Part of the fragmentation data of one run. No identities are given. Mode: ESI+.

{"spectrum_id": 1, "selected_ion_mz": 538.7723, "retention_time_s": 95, "msms": [[155.0540, 999], [127.0573, 343], [409.1778, 200], [244.1154, 198], [353.6698, 173], [462.2416, 150], [120.9042, 146], [205.0862, 144], [340.1512, 144], [255.0509, 139]]}

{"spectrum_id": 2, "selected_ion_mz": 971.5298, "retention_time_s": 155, "msms": [[971.5309, 999], [817.4561, 225], [84.9898, 222], [204.0657, 202], [138.0265, 171], [574.3304, 171], [168.0444, 158], [780.2571, 138], [967.5317, 132], [229.0889, 129]]}

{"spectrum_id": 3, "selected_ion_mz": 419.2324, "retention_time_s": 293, "msms": [[419.2306, 999], [189.0053, 83], [175.1192, 77], [307.0560, 76], [189.0354, 73], [257.0677, 73], [120.0551, 69], [352.1458, 65], [277.1578, 63], [269.1159, 61]]}

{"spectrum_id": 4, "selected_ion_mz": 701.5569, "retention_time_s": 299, "msms": [[184.0502, 999], [288.2751, 237], [264.2545, 136], [86.0593, 78], [120.0486, 74], [286.2619, 73], [136.0450, 69], [228.0820, 61], [168.0356, 57], [127.0118, 54]]}

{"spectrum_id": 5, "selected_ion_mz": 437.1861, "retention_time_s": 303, "msms": [[437.1851, 999], [303.1061, 148], [304.1110, 82], [229.0616, 72], [136.0488, 58], [120.0615, 55], [259.0814, 54], [123.0562, 45], [180.9660, 37], [201.0147, 37]]}

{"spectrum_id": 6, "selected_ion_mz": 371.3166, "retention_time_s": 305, "msms": [[268.2489, 999], [269.2465, 416], [268.2800, 165], [207.1668, 160], [233.2086, 145], [108.0208, 141], [317.1955, 141], [109.0712, 137], [139.1382, 137], [237.0040, 134]]}

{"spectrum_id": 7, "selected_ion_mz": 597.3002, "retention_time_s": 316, "msms": [[337.2620, 999], [338.2647, 269], [98.9492, 224], [154.9851, 214], [263.2201, 119], [95.0486, 109], [437.1868, 92], [178.1420, 84], [335.0640, 84], [245.2078, 77]]}

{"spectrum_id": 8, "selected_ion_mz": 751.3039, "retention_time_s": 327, "msms": [[437.1859, 999], [337.0926, 420], [438.1873, 275], [361.2627, 212], [338.2905, 170], [184.0512, 165], [338.0953, 126], [362.2725, 92], [363.2782, 76], [185.0529, 74]]}

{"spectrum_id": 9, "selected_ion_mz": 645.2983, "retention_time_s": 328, "msms": [[645.2956, 999], [465.2284, 498], [283.0012, 439], [347.1778, 310], [363.2823, 296], [264.9955, 284], [364.2758, 265], [357.0504, 262], [176.9680, 241], [203.0319, 219]]}

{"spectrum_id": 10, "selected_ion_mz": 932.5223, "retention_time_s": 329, "msms": [[518.3156, 999], [519.3185, 340], [459.2425, 155], [520.3268, 98], [520.2574, 59], [104.0708, 41], [184.0517, 40], [146.9494, 36], [460.2484, 36], [313.2564, 32]]}

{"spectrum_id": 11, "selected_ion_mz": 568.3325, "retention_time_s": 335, "msms": [[184.0492, 999], [509.2563, 840], [104.0718, 438], [146.9545, 241], [463.2050, 193], [185.0574, 159], [481.2222, 157], [189.9657, 144], [117.0411, 142], [124.9679, 133]]}

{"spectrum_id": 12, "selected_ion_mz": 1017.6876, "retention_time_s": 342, "msms": [[522.3497, 999], [496.3381, 722], [544.3314, 534], [1017.6895, 496], [523.3505, 383], [497.3375, 326], [184.0484, 203], [104.0721, 177], [485.2657, 152], [545.3448, 139]]}

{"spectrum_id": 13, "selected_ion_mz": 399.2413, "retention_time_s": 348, "msms": [[283.2466, 999], [284.2442, 300], [101.0612, 290], [199.0565, 235], [98.9490, 223], [159.0954, 146], [251.0752, 144], [154.9792, 132], [113.0275, 130], [121.0352, 128]]}

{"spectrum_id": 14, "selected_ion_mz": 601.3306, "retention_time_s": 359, "msms": [[341.2928, 999], [342.2958, 330], [154.9844, 188], [301.1231, 108], [261.0200, 93], [85.0650, 89], [108.9961, 87], [98.9520, 75], [317.0516, 75], [421.2614, 71]]}

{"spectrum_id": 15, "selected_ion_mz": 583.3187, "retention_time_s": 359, "msms": [[302.1301, 999], [301.1262, 644], [154.9818, 316], [303.1352, 201], [341.2932, 196], [270.2571, 129], [526.2796, 126], [304.1316, 117], [269.1960, 97], [305.2014, 87]]}

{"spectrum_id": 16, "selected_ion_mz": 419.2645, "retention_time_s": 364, "msms": [[419.2673, 999], [293.1219, 125], [127.0059, 87], [131.0523, 56], [118.0587, 49], [287.0037, 49], [324.3090, 48], [119.0113, 47], [367.1877, 46], [369.1980, 45]]}

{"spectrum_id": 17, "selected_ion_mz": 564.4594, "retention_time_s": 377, "msms": [[270.2637, 999], [564.4605, 898], [271.2645, 423], [297.2284, 212], [327.3169, 212], [134.0377, 163], [321.2217, 153], [83.0430, 144], [179.0935, 144], [546.4461, 139]]}

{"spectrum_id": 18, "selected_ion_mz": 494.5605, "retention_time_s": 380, "msms": [[494.5606, 999], [320.3172, 100], [154.9865, 70], [140.0380, 54], [338.3341, 52], [242.2686, 48], [321.3159, 45], [492.5388, 45], [492.3494, 43], [164.0235, 38]]}

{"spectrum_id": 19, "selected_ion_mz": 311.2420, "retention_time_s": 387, "msms": [[188.0987, 999], [233.2055, 983], [135.0470, 967], [63.9070, 902], [133.0793, 902], [107.0187, 886], [130.1389, 886], [225.0204, 838], [268.2962, 838], [242.2047, 774]]}

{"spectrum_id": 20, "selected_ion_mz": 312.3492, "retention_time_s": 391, "msms": [[312.3473, 999], [213.0893, 140], [173.0832, 130], [284.7619, 117], [109.0692, 114], [235.1437, 106], [118.0308, 104], [310.2971, 104], [210.0730, 93], [119.0548, 78]]}

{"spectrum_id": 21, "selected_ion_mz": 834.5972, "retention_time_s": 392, "msms": [[184.0503, 999], [185.0531, 152], [834.5965, 99], [773.4939, 64], [775.5399, 63], [832.5735, 61], [146.9550, 59], [651.5232, 53], [519.2878, 52], [772.5081, 52]]}

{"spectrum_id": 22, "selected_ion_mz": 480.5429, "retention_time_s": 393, "msms": [[480.5431, 999], [223.0385, 133], [242.2636, 114], [298.2536, 80], [146.9931, 79], [256.2940, 78], [102.0300, 73], [478.3061, 71], [159.0778, 67], [214.0801, 65]]}

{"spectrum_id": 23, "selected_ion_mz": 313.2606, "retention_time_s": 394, "msms": [[248.9845, 999], [230.1159, 975], [189.1008, 845], [107.0494, 833], [173.1825, 808], [177.1440, 808], [254.1196, 785], [150.0681, 773], [133.0403, 737], [172.0697, 737]]}

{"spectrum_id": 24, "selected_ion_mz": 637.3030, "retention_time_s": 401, "msms": [[581.2374, 999], [393.0752, 363], [337.0108, 239], [582.2437, 198], [525.1768, 188], [637.2991, 174], [526.1741, 158], [583.2502, 108], [304.2472, 104], [353.2560, 91]]}

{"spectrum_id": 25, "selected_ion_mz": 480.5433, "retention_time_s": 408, "msms": [[480.5424, 999], [256.2488, 62], [243.2688, 61], [228.2088, 58], [254.1209, 55], [256.2822, 53], [185.0732, 44], [478.5238, 42], [135.0893, 41], [100.0409, 38]]}

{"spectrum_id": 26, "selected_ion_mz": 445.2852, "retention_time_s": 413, "msms": [[445.2846, 999], [389.2226, 249], [231.1575, 207], [333.1521, 177], [99.0053, 169], [389.1600, 160], [148.9951, 143], [110.0724, 139], [184.0614, 135], [269.1303, 133]]}

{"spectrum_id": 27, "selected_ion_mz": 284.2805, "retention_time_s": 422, "msms": [[284.2806, 999], [130.0913, 198], [100.0449, 184], [86.0215, 168], [81.0326, 164], [175.0348, 142], [239.1237, 138], [131.0524, 133], [241.1355, 133], [254.8285, 133]]}

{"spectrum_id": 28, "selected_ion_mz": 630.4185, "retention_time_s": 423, "msms": [[251.0752, 999], [269.0862, 965], [325.1527, 414], [211.0762, 333], [308.1362, 243], [233.0636, 237], [205.0659, 232], [223.0787, 204], [381.2191, 167], [568.4177, 156]]}

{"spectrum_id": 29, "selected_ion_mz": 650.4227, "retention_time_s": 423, "msms": [[590.3992, 999], [650.4200, 557], [396.2672, 341], [591.3982, 308], [568.4180, 285], [456.2833, 183], [284.1336, 176], [334.1498, 166], [569.4192, 166], [592.4107, 166]]}

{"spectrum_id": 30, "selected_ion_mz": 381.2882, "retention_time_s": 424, "msms": [[109.0673, 999], [242.2655, 574], [270.2957, 557], [367.9879, 448], [324.3412, 419], [110.0724, 402], [86.0675, 368], [257.2267, 356], [87.0073, 339], [75.0458, 316]]}

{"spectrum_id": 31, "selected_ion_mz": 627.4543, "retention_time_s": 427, "msms": [[308.1369, 999], [266.1222, 854], [233.0603, 433], [251.0759, 332], [280.1402, 309], [244.1190, 275], [290.1231, 273], [309.1376, 252], [364.2030, 238], [306.1204, 236]]}

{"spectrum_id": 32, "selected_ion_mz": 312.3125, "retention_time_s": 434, "msms": [[312.3130, 999], [88.0377, 153], [270.2622, 140], [107.0247, 89], [267.1281, 85], [148.0661, 84], [102.0598, 78], [161.0724, 75], [153.0616, 74], [143.0396, 73]]}

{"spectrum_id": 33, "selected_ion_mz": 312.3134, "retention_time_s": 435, "msms": [[312.3132, 999], [172.0644, 148], [149.0443, 135], [91.0187, 133], [99.0093, 116], [170.0776, 112], [148.0598, 110], [256.1116, 110], [254.1208, 103], [167.0188, 101]]}

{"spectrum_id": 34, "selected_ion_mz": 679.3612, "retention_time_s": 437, "msms": [[677.4198, 999], [509.1791, 799], [643.2872, 695], [607.3848, 552], [621.3080, 546], [184.0513, 532], [565.2470, 481], [495.2607, 453], [279.1018, 424], [551.3194, 391]]}

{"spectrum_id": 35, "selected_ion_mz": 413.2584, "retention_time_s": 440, "msms": [[413.2596, 999], [301.1260, 973], [188.9926, 730], [302.1317, 389], [95.0486, 190], [410.4310, 173], [152.0525, 168], [120.0092, 161], [336.1988, 156], [107.0167, 154]]}

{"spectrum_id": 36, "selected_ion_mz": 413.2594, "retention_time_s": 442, "msms": [[301.1273, 999], [413.2571, 649], [188.9937, 383], [302.1317, 176], [189.9953, 83], [170.9816, 54], [410.3934, 53], [171.1191, 43], [310.8367, 40], [121.1337, 40]]}

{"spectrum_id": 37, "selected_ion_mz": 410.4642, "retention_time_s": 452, "msms": [[410.4651, 999], [109.0689, 171], [85.0651, 44], [337.1296, 41], [186.1977, 40], [294.0665, 39], [127.0814, 38], [392.0726, 38], [107.0436, 37], [301.1223, 37]]}

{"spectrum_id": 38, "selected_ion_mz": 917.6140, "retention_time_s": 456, "msms": [[527.2969, 999], [471.2307, 943], [415.1669, 437], [637.3006, 370], [581.2328, 355], [416.1727, 334], [693.3629, 317], [563.2231, 287], [528.2988, 286], [638.3014, 206]]}

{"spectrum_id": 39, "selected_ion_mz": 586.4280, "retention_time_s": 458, "msms": [[253.0545, 999], [181.0266, 942], [235.0419, 525], [209.0583, 379], [193.0271, 373], [163.0490, 362], [225.0601, 316], [285.1166, 288], [309.1198, 277], [149.0324, 235]]}

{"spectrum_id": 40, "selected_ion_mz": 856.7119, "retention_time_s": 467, "msms": [[184.0498, 999], [577.5132, 113], [794.6072, 82], [185.0543, 77], [743.5833, 66], [494.2671, 64], [675.5294, 52], [854.6970, 51], [603.5269, 50], [259.0507, 48]]}

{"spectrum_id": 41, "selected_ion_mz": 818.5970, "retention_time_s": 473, "msms": [[184.0496, 999], [114.8933, 109], [243.1120, 106], [759.5162, 99], [274.0856, 97], [90.9409, 93], [211.0450, 93], [755.5551, 93], [121.0701, 91], [570.2942, 89]]}

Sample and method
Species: Homo sapiens
Acquired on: maXis
Study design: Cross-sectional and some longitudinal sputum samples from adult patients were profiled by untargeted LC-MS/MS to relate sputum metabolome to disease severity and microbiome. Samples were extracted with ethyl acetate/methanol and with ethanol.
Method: C18 reversed-phase, positive ESI, maXis qTOF
Material: sputum
Data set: Cross Sectional CF Sputum Samples
Repository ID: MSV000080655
